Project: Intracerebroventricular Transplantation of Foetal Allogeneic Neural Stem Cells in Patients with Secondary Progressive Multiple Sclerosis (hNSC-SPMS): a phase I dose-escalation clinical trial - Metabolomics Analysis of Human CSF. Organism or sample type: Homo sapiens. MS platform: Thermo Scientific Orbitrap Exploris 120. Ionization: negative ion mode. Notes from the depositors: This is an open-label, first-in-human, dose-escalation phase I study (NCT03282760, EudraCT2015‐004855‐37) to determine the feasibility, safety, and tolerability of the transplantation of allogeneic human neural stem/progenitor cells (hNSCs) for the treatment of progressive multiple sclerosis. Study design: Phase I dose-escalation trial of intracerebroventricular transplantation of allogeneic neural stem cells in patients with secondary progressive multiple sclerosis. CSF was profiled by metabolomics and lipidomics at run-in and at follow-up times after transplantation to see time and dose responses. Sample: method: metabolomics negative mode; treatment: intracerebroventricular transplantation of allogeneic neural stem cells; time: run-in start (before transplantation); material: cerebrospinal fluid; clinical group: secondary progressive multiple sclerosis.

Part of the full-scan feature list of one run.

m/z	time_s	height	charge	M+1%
245.8450	128	4.0e5	-	-
345.0319	128	3.9e5	-	-
403.3248	128	3.3e5	-	-
521.1372	128	3.1e5	-	-
804.5757	128	3.1e5	-	-
169.0659	128	2.6e5	-	-
377.2903	129	7.9e5	-	-
126.9647	129	7.0e5	-	-
403.2886	129	5.9e5	-	-
353.1997	129	4.6e5	-	-
433.0119	129	3.5e5	-	-
417.2679	129	2.7e5	-	-
182.9549	129	2.4e5	-	-
169.8336	129	2.3e5	-	-
744.1396	129	1.8e5	-	-
803.1965	129	1.8e5	-	-
211.1272	129	1.6e5	-	-
527.2533	129	1.6e5	-	-
155.8657	129	1.2e5	-	-
357.0137	129	1.4e6	1	32
530.0493	129	5.5e5	-	-
451.0400	129	4.3e5	-	-
203.1077	129	4.1e5	-	-
501.0511	129	3.7e5	-	-
156.9123	129	3.4e5	-	-
685.1517	129	2.5e5	-	-
405.2678	129	1.9e5	-	-
232.9246	129	1.8e5	-	-
617.4819	129	1.7e5	-	-
459.1369	129	1.5e5	-	-
149.9447	129	1.3e5	-	-
597.0985	129	7.6e5	-	-
846.6186	129	3.6e5	-	-
313.2022	129	2.5e5	-	-
371.2438	129	1.2e6	-	-
169.1234	129	1.2e6	-	-
411.0011	129	4.9e5	-	-
467.2321	129	3.1e5	-	-
421.0298	129	1.9e5	-	-
412.9983	129	1.5e5	-	-
373.1841	130	9.4e5	-	-
277.0333	130	8.8e5	-	-
495.2996	130	4.0e5	-	-
87.0088	130	1.2e5	-	-
387.2937	130	1.1e5	-	-
303.0745	130	1.5e6	-	-
596.1019	130	1.1e6	-	-
449.0976	130	9.6e5	-	-
461.1161	130	7.3e5	1	35
89.0244	130	6.4e5	-	-
207.1390	130	5.2e5	-	-
469.2829	130	2.9e5	-	-
523.3310	130	2.1e5	-	-
455.2143	130	2.1e5	-	-
794.5471	130	2.0e5	-	-
799.1243	130	1.8e5	-	-
418.3255	130	1.8e5	-	-
127.8973	130	1.4e5	-	-
445.1997	130	4.9e5	-	-
598.0990	130	3.3e5	-	-
149.0609	130	2.4e5	-	-
253.0753	131	1.3e6	-	-
383.1747	131	5.2e5	-	-
527.0207	131	4.7e5	-	-
239.1263	131	4.6e5	-	-
564.9943	131	3.0e5	-	-
745.1180	131	2.8e5	1	71
225.1108	131	2.6e5	-	-
221.0667	131	1.3e5	-	-
419.1515	131	1.3e6	-	-
136.8917	131	1.1e6	-	-
411.1696	131	7.7e5	-	-
463.3282	131	6.8e5	-	-
136.8632	131	5.3e5	-	-
470.2611	131	5.1e5	1	30
421.1483	131	4.8e5	-	-
443.1958	131	4.5e5	-	-
429.1800	131	4.4e5	-	-
135.8948	131	3.4e5	-	-
419.2833	131	2.4e5	-	-
163.0401	131	1.4e5	-	-
359.2625	131	1.3e5	-	-
295.0860	131	1.2e5	-	-
405.2676	131	1.1e5	-	-
214.8328	131	9.9e4	-	-
313.0421	131	7.7e4	-	-
149.0095	131	1.5e6	-	-
453.2710	131	1.4e6	1	24
375.0596	131	1.3e6	-	-
468.2900	131	1.0e6	-	-
435.0821	131	9.9e5	-	-
452.0722	131	7.5e5	-	-
446.1704	131	5.4e5	-	-
168.0197	131	4.2e5	-	-
169.0170	131	3.9e5	-	-
379.0503	131	3.6e5	-	-
166.0442	131	3.5e5	-	-
405.3042	131	2.8e5	-	-
335.1174	131	2.4e5	-	-
150.9889	131	2.0e5	-	-
446.2422	131	1.9e5	-	-
301.0411	131	1.8e5	-	-
132.9002	131	1.8e5	-	-
667.1413	131	1.6e5	-	-
871.6902	131	1.4e5	-	-
939.1615	131	1.3e5	-	-
449.0434	131	1.4e6	1	44
375.0789	131	1.1e6	1	18
282.9947	131	5.8e5	-	-
357.0681	131	5.3e5	-	-
521.0829	131	3.0e5	-	-
505.0515	131	2.8e5	-	-
303.0202	131	2.3e5	-	-
317.0547	131	2.2e5	-	-
443.1235	131	1.7e5	-	-
358.0130	131	1.5e5	-	-
150.0092	131	1.4e5	-	-
457.2118	131	1.1e5	-	-
115.0765	131	1.0e5	-	-
335.0033	132	1.2e6	-	-
587.2207	132	5.6e5	-	-
367.1609	132	4.1e5	-	-
255.1967	132	4.1e5	-	-
421.3089	132	3.5e5	-	-
316.0570	132	3.4e5	-	-
365.0501	132	3.3e5	-	-
409.1360	132	3.3e5	-	-
747.1169	132	1.6e5	-	-
378.2938	132	1.5e5	-	-
112.0516	132	1.0e5	-	-
447.3597	132	9.1e4	-	-
509.0644	132	1.1e6	-	-
495.0489	132	6.8e5	-	-
277.1809	132	4.7e5	-	-
101.0244	132	3.1e5	-	-
249.8408	132	1.3e5	-	-
431.3377	132	6.3e5	1	31
227.1652	132	2.5e5	-	-
253.1808	132	2.4e5	-	-
334.1372	132	2.2e5	-	-
469.2926	132	1.9e5	-	-
387.1250	132	1.8e5	-	-
179.0563	132	1.6e5	-	-
171.1027	132	1.5e5	-	-
363.1850	132	1.4e5	-	-
217.1233	132	1.2e5	-	-
143.1078	132	1.0e5	-	-
161.0458	132	9.1e5	-	-
315.0214	132	4.7e5	-	-
247.0438	132	1.7e5	-	-
420.1529	132	1.7e5	-	-
372.2940	132	1.4e5	-	-
343.2673	132	1.3e5	-	-
71.0139	132	1.0e5	-	-
255.2330	133	1.2e6	-	-
327.2178	133	1.1e6	1	20
313.2385	133	7.7e5	-	-
194.0822	133	6.0e5	-	-
418.3440	133	4.2e5	-	-
669.1750	133	4.1e5	-	-
352.2015	133	2.8e5	-	-
805.1045	133	2.7e5	-	-
593.1224	133	2.4e5	-	-
281.2485	133	2.0e5	-	-
509.2610	133	1.7e5	-	-
611.3838	133	1.6e5	-	-
412.1704	133	1.5e5	-	-
805.5792	133	1.4e5	-	-
579.3573	133	1.3e5	-	-
940.1619	133	1.2e5	-	-
155.8657	133	8.3e4	-	-
377.2990	133	4.2e5	-	-
308.1977	133	1.1e5	-	-
519.1037	133	1.1e5	-	-
585.5285	133	9.2e4	-	-
687.5778	133	7.1e4	-	-
898.1527	133	6.9e4	-	-
313.0965	133	1.2e6	-	-
311.0629	133	5.7e5	-	-
153.8686	133	1.5e5	-	-
466.3100	133	1.1e5	-	-
594.3759	133	9.3e4	-	-
391.0194	134	1.4e6	-	-
517.0462	134	1.1e6	1	35
463.0590	134	7.7e5	1	32
241.1810	134	6.8e5	-	-
302.0224	134	3.8e5	-	-
432.0322	134	3.6e5	-	-
377.0037	134	3.4e5	-	-
618.4788	134	2.7e5	-	-
253.2172	134	2.7e5	-	-
822.1172	134	2.4e5	-	-
617.4823	134	2.2e5	-	-
256.2364	134	2.2e5	-	-
385.2598	134	2.1e5	-	-
817.1576	134	1.8e5	-	-
611.4019	134	1.8e5	-	-
304.9642	134	1.8e5	-	-
284.2676	134	1.7e5	-	-
381.0295	134	1.6e5	-	-
